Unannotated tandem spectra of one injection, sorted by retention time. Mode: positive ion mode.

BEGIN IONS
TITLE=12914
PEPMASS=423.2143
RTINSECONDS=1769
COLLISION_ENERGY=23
67.058 6
76.888 5
96.078 5
142.123 6
143.172 6
146.175 5
154.827 5
164.129 6
202.078 35
228.963 6
423.214 100
END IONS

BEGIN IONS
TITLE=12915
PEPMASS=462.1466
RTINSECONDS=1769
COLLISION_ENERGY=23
202.078 100
203.082 18
260.294 18
275.932 13
END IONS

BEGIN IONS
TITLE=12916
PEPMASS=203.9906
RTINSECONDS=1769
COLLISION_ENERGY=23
61.942 14
202.077 79
203.991 100
END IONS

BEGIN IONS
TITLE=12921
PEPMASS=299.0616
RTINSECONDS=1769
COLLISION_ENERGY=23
75.950 19
138.144 21
172.152 18
202.077 100
203.082 33
222.235 19
225.127 31
228.964 59
299.063 35
END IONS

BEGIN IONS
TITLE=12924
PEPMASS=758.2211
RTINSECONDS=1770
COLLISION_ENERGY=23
107.967 6
131.047 6
149.045 14
167.055 13
167.148 6
202.089 12
221.085 20
225.043 14
228.957 7
228.969 11
239.095 18
281.051 43
295.104 6
299.062 100
341.018 14
355.070 52
359.029 43
415.037 38
429.088 73
503.107 47
522.174 6
END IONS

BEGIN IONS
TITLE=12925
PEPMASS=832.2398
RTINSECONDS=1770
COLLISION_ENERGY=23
221.085 17
239.094 13
241.761 8
281.050 15
299.062 25
355.070 100
415.037 15
429.089 15
480.170 9
END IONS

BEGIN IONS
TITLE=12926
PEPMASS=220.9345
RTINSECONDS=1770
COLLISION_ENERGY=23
90.976 100
181.159 22
202.089 45
END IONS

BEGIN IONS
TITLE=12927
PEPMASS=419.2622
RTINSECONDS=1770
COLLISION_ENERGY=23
88.978 95
119.049 86
128.119 100
166.882 81
252.893 81
END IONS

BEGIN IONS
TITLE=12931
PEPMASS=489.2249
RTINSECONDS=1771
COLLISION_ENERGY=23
73.939 4
82.057 5
105.862 5
157.982 5
182.013 5
228.968 7
290.363 4
306.116 5
315.376 4
401.753 5
489.225 100
END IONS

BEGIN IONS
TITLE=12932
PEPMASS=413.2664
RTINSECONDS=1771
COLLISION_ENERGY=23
154.060 13
202.089 26
211.921 13
331.286 14
413.266 100
END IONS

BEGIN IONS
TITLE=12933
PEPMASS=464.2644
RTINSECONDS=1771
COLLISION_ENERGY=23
54.499 25
70.572 32
75.139 26
82.176 29
99.685 29
106.231 29
109.175 27
122.571 33
196.032 28
197.381 28
201.261 36
228.958 66
228.973 100
334.457 30
END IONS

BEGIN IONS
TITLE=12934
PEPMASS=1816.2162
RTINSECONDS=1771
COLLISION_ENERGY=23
156.110 77
162.987 72
488.734 80
674.754 75
744.466 85
1474.183 98
1609.613 100
END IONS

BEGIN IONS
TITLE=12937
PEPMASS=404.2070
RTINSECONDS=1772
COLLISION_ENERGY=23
54.881 88
69.744 81
91.191 80
116.682 86
132.336 99
133.482 84
140.163 83
206.530 100
END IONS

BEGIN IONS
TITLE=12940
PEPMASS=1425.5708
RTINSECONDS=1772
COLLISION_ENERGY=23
703.012 100
805.444 93
END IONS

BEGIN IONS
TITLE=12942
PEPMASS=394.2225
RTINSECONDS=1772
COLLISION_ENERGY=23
59.982 50
60.006 59
67.912 49
129.100 56
202.089 100
282.351 65
END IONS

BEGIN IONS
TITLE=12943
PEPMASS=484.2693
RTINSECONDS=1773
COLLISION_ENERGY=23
202.089 46
212.997 26
228.136 31
231.870 26
233.220 27
377.848 26
378.944 27
484.276 100
END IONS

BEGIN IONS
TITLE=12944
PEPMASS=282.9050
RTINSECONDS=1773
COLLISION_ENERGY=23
52.978 92
54.999 90
74.100 100
END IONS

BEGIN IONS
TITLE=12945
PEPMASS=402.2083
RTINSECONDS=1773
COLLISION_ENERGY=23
73.108 72
209.761 68
219.052 76
228.973 100
329.215 82
END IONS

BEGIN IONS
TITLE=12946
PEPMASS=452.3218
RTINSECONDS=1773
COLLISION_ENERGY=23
62.558 100
62.596 87
79.450 80
88.316 74
114.810 75
139.839 89
328.244 89
441.078 86
END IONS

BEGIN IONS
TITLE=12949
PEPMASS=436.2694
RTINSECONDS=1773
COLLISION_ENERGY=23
108.968 92
123.852 92
144.185 100
234.915 92
294.736 90
405.046 89
END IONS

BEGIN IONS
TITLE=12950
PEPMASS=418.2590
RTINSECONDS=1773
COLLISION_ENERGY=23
50.419 97
57.424 99
60.114 81
80.216 100
98.434 90
113.703 96
117.276 87
169.963 89
174.269 94
179.207 83
228.964 98
384.607 98
END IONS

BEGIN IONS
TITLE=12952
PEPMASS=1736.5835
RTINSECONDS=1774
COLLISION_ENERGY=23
202.089 100
370.086 59
629.082 56
1507.237 60
END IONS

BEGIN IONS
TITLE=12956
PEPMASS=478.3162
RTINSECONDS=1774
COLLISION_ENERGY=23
151.937 54
194.073 48
202.089 100
338.355 55
END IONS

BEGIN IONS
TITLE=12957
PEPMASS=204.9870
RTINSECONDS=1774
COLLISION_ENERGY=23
88.978 12
145.151 12
168.051 11
203.220 11
204.987 100
END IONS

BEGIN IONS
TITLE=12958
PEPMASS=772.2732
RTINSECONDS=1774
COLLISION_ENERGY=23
202.066 100
295.769 49
354.940 47
358.762 50
440.804 51
460.378 55
627.797 50
END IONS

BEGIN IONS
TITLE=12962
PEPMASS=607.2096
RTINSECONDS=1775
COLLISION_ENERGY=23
83.894 100
209.753 88
263.145 87
581.762 84
END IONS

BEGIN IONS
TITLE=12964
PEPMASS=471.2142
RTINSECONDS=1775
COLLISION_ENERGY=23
232.057 19
237.260 14
278.188 15
284.076 16
373.362 17
395.354 16
406.744 15
471.214 100
END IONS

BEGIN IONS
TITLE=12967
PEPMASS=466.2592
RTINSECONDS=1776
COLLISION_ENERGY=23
60.051 99
82.010 86
119.031 100
202.140 83
228.973 100
END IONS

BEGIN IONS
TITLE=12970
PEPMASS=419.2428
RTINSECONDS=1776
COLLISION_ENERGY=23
62.336 82
71.415 87
78.875 89
79.604 86
140.401 100
181.765 100
203.071 81
206.640 91
END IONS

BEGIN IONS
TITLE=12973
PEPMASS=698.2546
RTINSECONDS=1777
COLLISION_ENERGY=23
80.948 63
88.978 69
192.163 62
239.094 100
369.122 61
436.146 63
489.085 58
506.229 57
518.573 61
END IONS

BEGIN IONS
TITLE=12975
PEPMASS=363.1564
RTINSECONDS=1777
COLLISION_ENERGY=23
207.210 16
218.043 19
228.969 100
233.055 17
245.796 16
363.157 91
END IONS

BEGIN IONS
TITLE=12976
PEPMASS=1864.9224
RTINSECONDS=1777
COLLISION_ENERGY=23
259.658 100
311.557 88
732.919 92
1835.833 95
END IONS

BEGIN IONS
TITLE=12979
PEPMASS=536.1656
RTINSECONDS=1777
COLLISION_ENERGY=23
56.902 47
69.045 56
71.024 47
202.089 100
281.049 52
297.731 58
299.061 55
END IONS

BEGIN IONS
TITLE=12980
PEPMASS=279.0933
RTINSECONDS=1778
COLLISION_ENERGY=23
86.995 5
146.153 5
182.110 5
202.089 10
212.930 5
245.952 5
273.903 5
279.093 100
END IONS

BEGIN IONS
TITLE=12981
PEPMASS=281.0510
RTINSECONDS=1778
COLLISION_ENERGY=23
69.023 16
79.106 18
93.938 15
164.087 16
189.838 15
197.937 16
202.089 34
228.966 100
269.158 18
281.051 49
END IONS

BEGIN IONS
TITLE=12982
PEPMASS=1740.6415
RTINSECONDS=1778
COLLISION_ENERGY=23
155.254 61
161.434 55
202.089 100
445.825 61
760.054 65
END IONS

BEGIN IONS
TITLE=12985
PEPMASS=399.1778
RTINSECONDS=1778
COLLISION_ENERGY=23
70.984 2
110.872 2
142.944 2
150.149 2
202.089 4
211.036 2
228.964 3
238.212 2
367.734 2
380.770 2
399.178 100
END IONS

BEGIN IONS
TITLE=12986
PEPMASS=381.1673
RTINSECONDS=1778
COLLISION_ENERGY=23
72.875 5
232.203 6
319.906 5
346.845 5
381.167 100
END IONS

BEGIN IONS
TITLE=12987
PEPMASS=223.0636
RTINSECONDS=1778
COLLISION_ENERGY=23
192.990 15
223.064 100
END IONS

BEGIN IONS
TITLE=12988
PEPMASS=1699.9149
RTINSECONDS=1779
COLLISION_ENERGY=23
180.818 54
184.523 57
202.089 100
231.963 50
234.188 59
258.352 50
301.259 46
316.974 63
319.538 61
323.406 54
348.680 47
358.675 55
397.346 55
407.825 62
482.188 66
END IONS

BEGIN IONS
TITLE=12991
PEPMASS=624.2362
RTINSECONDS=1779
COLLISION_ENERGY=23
113.911 99
184.182 90
228.967 100
241.140 92
247.746 83
248.187 89
END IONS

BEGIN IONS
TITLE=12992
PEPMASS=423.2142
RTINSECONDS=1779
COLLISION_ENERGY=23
56.977 5
71.019 6
93.074 6
125.907 5
190.062 6
238.824 6
398.472 6
423.214 100
END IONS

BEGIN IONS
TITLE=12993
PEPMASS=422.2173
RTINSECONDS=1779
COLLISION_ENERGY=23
55.930 72
68.999 75
92.871 100
305.346 78
END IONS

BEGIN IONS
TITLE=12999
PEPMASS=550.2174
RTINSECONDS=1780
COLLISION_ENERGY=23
61.966 96
64.919 89
136.958 88
281.088 100
END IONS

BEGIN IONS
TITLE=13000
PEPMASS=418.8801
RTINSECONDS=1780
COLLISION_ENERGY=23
56.046 46
69.044 48
72.907 48
79.097 44
202.089 100
214.940 47
234.808 47
END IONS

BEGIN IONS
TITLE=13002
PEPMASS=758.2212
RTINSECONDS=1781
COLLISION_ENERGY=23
88.978 7
117.845 6
149.046 7
167.056 13
221.085 15
225.043 14
228.959 8
228.971 9
239.096 24
281.051 41
295.104 9
299.061 100
341.018 12
355.070 50
359.028 43
369.123 6
415.037 52
429.089 66
491.389 7
503.107 54
528.931 6
758.221 9
END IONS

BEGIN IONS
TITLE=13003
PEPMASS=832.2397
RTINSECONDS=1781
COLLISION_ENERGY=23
104.037 7
107.967 8
169.161 8
202.089 15
221.084 8
228.968 10
239.095 10
240.274 7
281.051 11
299.062 25
355.070 100
359.028 9
429.091 12
784.391 9
822.171 9
END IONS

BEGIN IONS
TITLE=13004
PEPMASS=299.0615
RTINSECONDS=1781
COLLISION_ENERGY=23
53.975 20
61.006 22
225.128 26
228.961 100
299.063 26
END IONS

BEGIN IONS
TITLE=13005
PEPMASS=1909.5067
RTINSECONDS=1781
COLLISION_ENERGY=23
165.016 21
165.025 18
228.963 100
246.903 22
264.870 19
274.386 19
363.186 18
585.411 19
683.268 20
900.884 21
1079.387 22
1575.066 20
1789.383 23
END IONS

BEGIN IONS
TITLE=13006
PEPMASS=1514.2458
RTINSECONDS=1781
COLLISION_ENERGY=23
151.474 70
380.101 83
447.560 73
598.661 100
711.562 87
1141.361 89
1262.765 95
END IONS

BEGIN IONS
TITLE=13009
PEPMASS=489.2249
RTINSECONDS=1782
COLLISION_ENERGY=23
86.862 6
195.983 5
202.089 11
228.961 6
298.224 6
489.225 100
END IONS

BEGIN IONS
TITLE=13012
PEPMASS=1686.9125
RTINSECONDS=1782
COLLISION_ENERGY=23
150.149 78
200.884 75
212.565 68
275.748 75
348.207 80
391.135 75
632.527 74
1080.504 86
1129.740 84
1457.834 88
1649.664 100
END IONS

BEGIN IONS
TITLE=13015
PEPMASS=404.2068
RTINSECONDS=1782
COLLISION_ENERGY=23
72.923 37
77.919 40
78.002 39
95.003 40
108.909 37
228.964 100
END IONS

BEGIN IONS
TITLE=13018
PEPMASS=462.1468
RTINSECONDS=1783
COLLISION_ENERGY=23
63.014 18
67.045 17
102.093 17
202.078 100
234.880 18
289.022 16
346.956 18
END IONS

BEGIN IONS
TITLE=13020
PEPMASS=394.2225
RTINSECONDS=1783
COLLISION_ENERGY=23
149.145 19
202.078 100
203.081 24
228.969 25
271.203 19
287.842 19
374.725 23
END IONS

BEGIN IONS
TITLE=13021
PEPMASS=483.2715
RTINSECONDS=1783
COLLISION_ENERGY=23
60.667 18
76.475 17
88.284 19
90.469 15
92.543 15
94.240 15
115.471 17
129.399 17
161.236 19
162.780 17
202.078 100
272.058 17
294.106 20
END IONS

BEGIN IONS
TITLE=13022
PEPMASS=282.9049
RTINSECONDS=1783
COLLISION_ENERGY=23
144.981 19
188.838 18
202.078 100
203.084 19
END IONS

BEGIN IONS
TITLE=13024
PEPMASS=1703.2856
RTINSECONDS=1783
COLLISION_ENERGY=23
152.989 28
153.295 21
189.904 22
202.078 100
214.523 26
263.255 20
540.599 23
588.338 22
645.443 24
659.943 23
699.216 22
782.689 24
1627.930 25
END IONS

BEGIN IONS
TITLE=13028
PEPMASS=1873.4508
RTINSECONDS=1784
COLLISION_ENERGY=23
202.078 100
228.969 26
370.531 21
409.457 16
632.065 16
671.922 17
841.966 17
1189.907 22
1193.691 18
1278.821 19
1382.785 20
END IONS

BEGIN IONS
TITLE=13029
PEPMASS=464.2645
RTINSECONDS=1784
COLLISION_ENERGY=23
140.944 14
202.078 100
273.734 16
391.740 17
END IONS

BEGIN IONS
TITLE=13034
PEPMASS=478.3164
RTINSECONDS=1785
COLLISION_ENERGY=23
98.107 17
202.078 100
284.792 23
378.288 18
389.338 22
END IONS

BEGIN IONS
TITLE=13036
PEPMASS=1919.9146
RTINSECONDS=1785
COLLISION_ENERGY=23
187.474 24
202.077 100
222.396 21
365.570 24
462.984 23
510.796 23
766.568 23
END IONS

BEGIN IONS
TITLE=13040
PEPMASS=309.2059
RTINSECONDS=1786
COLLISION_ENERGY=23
70.049 43
92.005 44
103.095 40
113.110 47
146.873 51
176.970 41
202.066 100
END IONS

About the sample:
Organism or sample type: Homo sapiens
Instrument: Thermo Orbitrap Exploris 240
Study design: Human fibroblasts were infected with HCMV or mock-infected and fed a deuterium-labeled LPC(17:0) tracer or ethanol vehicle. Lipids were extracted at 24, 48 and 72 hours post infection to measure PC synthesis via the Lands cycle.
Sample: time: 72 hours post infection; material: cultured fibroblast cells; treatment: HCMV infection (TB40/E-GFP); strain: HFF-hTERT fibroblasts
Dataset: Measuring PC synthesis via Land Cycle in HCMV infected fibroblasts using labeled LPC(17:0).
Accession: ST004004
